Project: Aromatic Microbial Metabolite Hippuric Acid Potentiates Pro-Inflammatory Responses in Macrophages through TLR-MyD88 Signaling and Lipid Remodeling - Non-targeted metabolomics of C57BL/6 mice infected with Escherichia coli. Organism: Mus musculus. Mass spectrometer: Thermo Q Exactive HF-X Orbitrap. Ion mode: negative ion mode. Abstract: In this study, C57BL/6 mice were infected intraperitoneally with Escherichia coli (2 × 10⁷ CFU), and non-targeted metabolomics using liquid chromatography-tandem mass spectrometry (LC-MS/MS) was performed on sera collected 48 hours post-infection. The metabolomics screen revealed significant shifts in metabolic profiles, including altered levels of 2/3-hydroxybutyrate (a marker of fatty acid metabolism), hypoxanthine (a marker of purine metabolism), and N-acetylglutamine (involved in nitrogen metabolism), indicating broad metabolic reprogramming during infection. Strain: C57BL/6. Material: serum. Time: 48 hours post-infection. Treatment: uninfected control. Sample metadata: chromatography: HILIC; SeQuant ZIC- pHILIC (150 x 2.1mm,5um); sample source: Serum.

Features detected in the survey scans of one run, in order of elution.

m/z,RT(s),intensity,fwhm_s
158.061,179,4.7e5,8
116.051,179,2.9e5,10
555.314,180,3.1e5,18
101.024,181,1.7e6,17
73.030,181,1.2e6,35
144.111,181,2.9e5,45
84.951,181,2.5e5,12
417.120,183,2.1e6,13
567.330,183,2.4e5,16
215.104,184,1.4e6,13
380.258,184,6.5e5,29
208.056,184,4.6e5,9
98.967,184,2.4e5,35
145.051,185,5.7e5,25
146.061,185,4.9e5,13
435.244,185,3.6e5,16
115.076,186,2.1e6,101
190.051,187,3.2e6,8
130.051,187,2.3e6,8
152.996,188,7.4e5,9
180.034,188,4.0e5,19
103.999,188,2.9e5,22
115.004,188,2.7e5,26
151.007,188,2.5e5,9
138.020,189,2.6e6,179
183.068,189,3.6e5,10
154.037,189,2.9e5,26
121.030,190,2.6e6,27
126.061,190,2.4e6,21
107.050,190,1.4e6,12
106.042,190,3.7e5,11
130.051,191,2.7e6,4
166.018,191,2.3e6,3
95.980,191,6.5e5,76
88.040,191,5.3e5,25
75.014,191,2.9e5,19
129.019,193,1.5e6,29
460.260,193,9.3e5,11
96.977,193,4.4e5,60
153.019,193,4.2e5,13
75.010,194,7.0e5,30
447.094,194,4.8e5,17
89.024,195,4.3e6,4
263.044,195,3.1e5,11
222.077,196,1.6e6,17
290.063,196,4.3e5,13
284.163,196,3.2e5,27
412.146,196,2.6e5,11
227.068,197,1.4e6,12
146.082,197,3.8e5,21
394.093,198,4.4e5,13
103.031,198,4.1e5,8
214.077,199,3.3e5,9
219.176,200,4.2e6,59
215.073,200,1.4e6,11
170.997,200,5.5e5,21
147.066,200,4.3e5,17
117.019,200,3.5e5,28
103.032,202,5.3e5,19
221.030,202,3.8e5,11
93.001,204,4.4e5,18
154.045,204,2.8e5,8
122.976,204,2.6e5,15
186.046,205,3.6e6,4
103.042,205,1.4e6,10
103.049,205,6.3e5,8
316.121,206,5.6e5,16
103.044,206,3.4e5,9
247.063,206,3.3e5,8
200.061,207,3.4e6,12
319.048,207,4.7e5,11
172.958,207,3.9e5,7
100.986,207,2.9e5,10
133.051,207,2.5e5,30
119.050,208,8.3e5,13
165.056,211,2.1e6,15
121.066,211,3.2e5,10
103.038,212,1.2e6,19
201.065,212,3.1e5,12
103.034,212,3.0e5,15
103.038,213,1.1e6,12
243.135,213,3.0e5,15
261.044,214,2.3e6,19
223.119,214,5.0e5,11
130.018,214,3.8e5,6
103.042,215,9.1e5,9
126.905,218,4.5e6,12
174.056,218,8.7e5,13
89.020,221,4.3e6,10
89.030,221,4.2e6,11
89.012,221,2.2e6,8
88.780,221,1.9e6,19
71.014,221,1.7e6,21
92.032,221,9.1e5,20
89.036,222,2.4e6,8
89.455,222,4.5e5,19
325.185,224,8.4e5,126
88.597,224,4.5e5,25
179.056,225,2.2e6,12
89.270,225,2.0e6,13
196.029,226,5.7e5,20
189.046,227,1.2e6,17
160.062,228,1.3e6,12
86.000,228,5.3e5,57
115.021,230,9.0e5,16
135.045,231,5.4e5,9
142.051,231,4.8e5,19
270.976,232,4.7e5,18
130.051,233,1.4e6,18
279.068,233,9.2e5,10
311.169,233,6.5e5,130
250.145,233,4.0e5,189
605.331,233,3.0e5,12
421.197,234,1.7e6,17
217.053,234,1.1e6,16
216.056,234,2.5e5,10
89.032,235,1.6e6,4
167.035,235,8.3e5,11
202.061,235,4.2e5,11
843.403,235,3.6e5,17
89.018,236,3.1e6,7
119.035,236,3.0e6,24
197.032,236,5.2e5,7
199.038,236,4.5e5,6
123.045,236,3.0e5,8
151.051,237,3.3e5,12
73.030,239,2.0e6,25
89.031,239,1.8e6,9
421.699,239,7.3e5,17
171.103,239,4.0e5,184
137.036,239,3.2e5,16
134.047,240,2.2e6,18
239.044,240,8.7e5,16
197.032,240,6.4e5,4
247.063,240,2.8e5,11
137.023,241,2.7e5,10
149.046,242,1.1e6,26
199.038,242,6.4e5,9
169.018,242,3.4e5,10
222.077,242,2.4e5,27
301.093,244,2.7e5,16
417.118,245,3.8e5,27
93.001,245,3.4e5,186
258.921,245,2.8e5,24
112.052,246,3.7e6,7
89.040,247,3.4e5,6
202.072,249,5.0e5,19
89.010,250,3.9e5,6
269.067,251,2.7e6,22
327.233,251,1.2e6,16
111.045,251,6.3e5,17
179.108,251,3.6e5,11
329.249,251,2.4e5,7
189.058,252,3.1e6,6
135.066,252,1.9e6,4
89.020,252,1.0e6,8
303.233,252,6.3e5,16
319.228,252,4.9e5,15
341.088,252,3.9e5,21
235.083,252,3.2e5,26
253.218,253,3.5e6,15
116.035,253,2.8e6,6
89.031,253,1.2e6,4
221.012,253,9.5e5,7
277.218,253,7.3e5,15
225.186,253,3.4e5,12
172.958,253,3.2e5,12
270.070,254,3.6e5,24
152.002,256,1.4e6,24
140.986,256,2.6e5,34
189.058,258,4.6e6,13
191.020,258,2.1e6,17
188.061,258,9.3e5,17
96.977,258,4.8e5,59
695.429,258,4.7e5,15
269.249,258,4.1e5,99
219.176,259,4.1e6,8
87.045,259,1.9e6,13
158.127,259,3.1e5,139
315.085,259,2.9e5,16
301.057,259,2.6e5,24
125.036,259,2.6e5,20
138.020,260,2.2e6,7
213.015,260,4.5e5,48
115.040,260,4.1e5,163
74.025,260,3.5e5,26
171.033,260,2.5e5,16
89.031,261,9.4e5,10
89.040,261,3.9e5,9
818.558,261,3.7e5,13
71.014,262,1.6e6,11
321.044,262,3.7e5,20
143.108,263,2.5e6,13
249.008,263,5.6e5,19
187.007,263,5.4e5,13
219.176,264,4.0e6,15
221.012,264,1.3e6,4
72.993,264,6.4e5,15
161.063,264,3.6e5,25
196.025,265,4.1e5,120
75.009,267,4.2e6,4
85.030,267,1.5e6,24
238.044,267,2.9e5,21
191.020,268,2.9e6,11
89.031,268,1.0e6,8
76.970,268,9.6e5,45
89.018,268,5.5e5,11
135.069,268,3.1e5,11
405.265,268,2.7e5,28
232.088,269,6.7e5,24
238.128,269,4.7e5,107
137.070,269,4.0e5,18
335.079,269,3.3e5,21
172.991,270,2.9e6,8
128.035,270,1.7e6,4
181.072,270,3.8e5,18
94.981,270,3.3e5,10
89.039,270,2.7e5,10
233.084,271,2.9e6,24
279.126,271,2.6e6,18
239.040,271,1.2e6,25
89.031,271,1.1e6,6
278.130,271,6.7e5,16
524.279,271,5.3e5,16
342.122,271,2.9e5,15
171.043,271,2.7e5,15
87.045,272,3.2e6,15
177.023,272,3.1e5,13
146.046,272,2.8e5,30
172.991,273,2.9e6,6
129.019,273,2.9e6,27
585.362,273,6.2e5,15
129.056,273,5.0e5,59
265.148,273,4.5e5,102
219.107,273,2.6e5,27
437.268,274,1.2e6,18
69.035,274,5.9e5,17
500.279,274,4.3e5,18
463.284,274,4.3e5,24
481.237,274,4.2e5,13
391.286,274,4.1e5,16
179.056,274,3.6e5,20
460.260,274,3.4e5,11
137.987,274,3.1e5,54
522.357,274,2.8e5,30
606.343,274,2.7e5,22
85.030,276,1.5e6,49
410.240,276,6.9e5,19
142.992,276,4.2e5,24
476.279,276,3.5e5,19
172.098,276,2.4e5,15
116.035,277,4.6e6,19
584.358,277,2.0e6,16
604.327,277,9.8e5,18
628.327,277,7.3e5,21
583.346,277,4.3e5,13
164.058,277,3.6e5,19
461.268,277,3.2e5,20
280.129,277,2.8e5,16
281.036,277,2.6e5,17
157.123,278,2.6e6,4
91.022,278,2.1e6,7
581.330,278,1.1e6,18
494.326,278,1.0e6,19
457.237,278,6.3e5,15
436.255,278,5.5e5,22
518.326,278,5.4e5,19
103.041,278,4.9e5,9
438.271,278,2.9e5,16
558.332,278,2.7e5,20
488.279,278,2.6e5,21
279.039,279,5.4e5,19
155.010,280,3.6e6,8
191.020,280,3.4e6,13
433.236,280,2.4e6,20
387.122,280,6.9e5,18
89.270,280,2.9e5,28
205.160,280,2.7e5,135
237.092,281,1.3e6,43
107.050,281,4.5e5,30
152.035,281,4.1e5,151
468.250,281,2.8e5,17
481.195,281,2.4e5,17
143.108,282,2.7e6,8
306.058,282,1.4e6,17
166.051,282,2.5e5,39
147.066,283,4.0e5,56
151.040,285,7.5e5,48
89.032,285,7.2e5,4
373.108,285,5.4e5,20
135.971,285,5.2e5,118
112.986,286,3.2e6,42
399.080,286,4.2e5,17
495.118,287,8.8e5,17
89.031,287,8.7e5,11
79.957,287,2.8e5,7
265.044,287,2.4e5,22
110.025,288,4.4e5,18
372.105,289,3.0e6,20
135.031,289,1.5e6,6
369.061,290,3.2e6,17
129.019,290,2.5e6,13
201.058,290,5.4e5,28
341.080,290,4.7e5,19
122.976,290,4.0e5,76
454.151,290,3.7e5,21
191.020,291,3.7e6,4
138.020,291,2.5e6,15
245.078,291,1.4e6,22
213.015,291,4.1e5,26
408.284,291,3.6e5,20
89.019,292,4.7e5,10
86.000,292,4.2e5,92
79.957,292,4.2e5,4
89.017,293,5.7e5,7
134.049,293,5.1e5,53
116.929,295,6.2e5,43
155.010,296,4.9e6,6
191.020,296,3.6e6,28
157.123,296,2.4e6,11
126.987,296,1.2e6,33
192.067,296,3.9e5,11
126.996,296,2.4e5,24
104.018,297,6.0e5,19
121.025,297,4.9e5,18
104.012,297,2.5e5,17
106.981,297,2.4e5,28
91.022,298,2.2e6,9
89.026,298,1.8e6,15
89.031,298,6.3e5,12
79.957,298,4.7e5,11
193.072,299,2.5e6,8
144.030,299,9.8e5,47
217.053,299,2.5e5,15
75.009,300,4.3e6,6
91.040,300,2.1e6,9
126.020,300,3.7e5,48
110.036,300,2.5e5,20
112.986,301,3.3e6,7
157.123,301,2.3e6,9
115.076,301,2.1e6,10
119.035,301,1.8e6,17
286.056,304,2.8e5,19
143.108,305,2.5e6,26
138.020,305,2.5e6,6
91.040,305,2.2e6,30
178.051,305,5.2e5,13
112.986,306,3.5e6,24
193.072,306,3.3e6,17
121.030,306,2.0e6,8
184.071,306,1.1e6,15
157.013,306,3.8e5,20
346.119,306,3.6e5,17
126.061,306,3.0e5,11
111.020,307,3.6e6,12
336.080,307,2.7e5,33
92.025,307,2.5e5,20
129.019,308,2.3e6,15
249.008,308,5.8e5,25
76.970,309,9.4e5,42
89.018,309,3.3e5,7
264.074,309,2.5e5,20
194.075,309,2.5e5,25
115.076,310,1.9e6,12
89.031,310,3.2e5,18
90.028,313,2.8e6,6
121.030,313,2.1e6,9
138.020,316,2.5e6,21
143.108,316,2.4e6,9
147.045,316,1.0e6,10
89.026,316,5.3e5,29
213.016,316,3.9e5,22
247.063,317,1.5e6,4
173.026,317,9.4e5,4
172.958,317,6.9e5,4
246.067,317,3.5e5,4
239.140,318,7.0e5,170
91.022,319,2.3e6,21
157.123,320,2.4e6,16
189.041,320,1.8e6,10
171.139,320,1.5e6,4
164.076,320,3.7e5,20
79.957,320,2.8e5,17
165.069,320,2.6e5,17
146.046,322,3.5e6,43
87.045,322,2.2e6,15
121.030,322,2.1e6,16
237.125,323,3.6e6,72
143.108,323,2.4e6,14
129.039,323,1.6e6,18
85.030,323,1.1e6,15
307.085,323,6.4e5,16
150.017,323,2.5e5,37
191.020,324,2.2e6,6
147.045,324,1.5e6,8
163.113,324,1.2e6,156
76.970,324,9.3e5,12
339.123,324,4.2e5,51
201.113,324,2.4e5,25
115.076,326,1.9e6,25
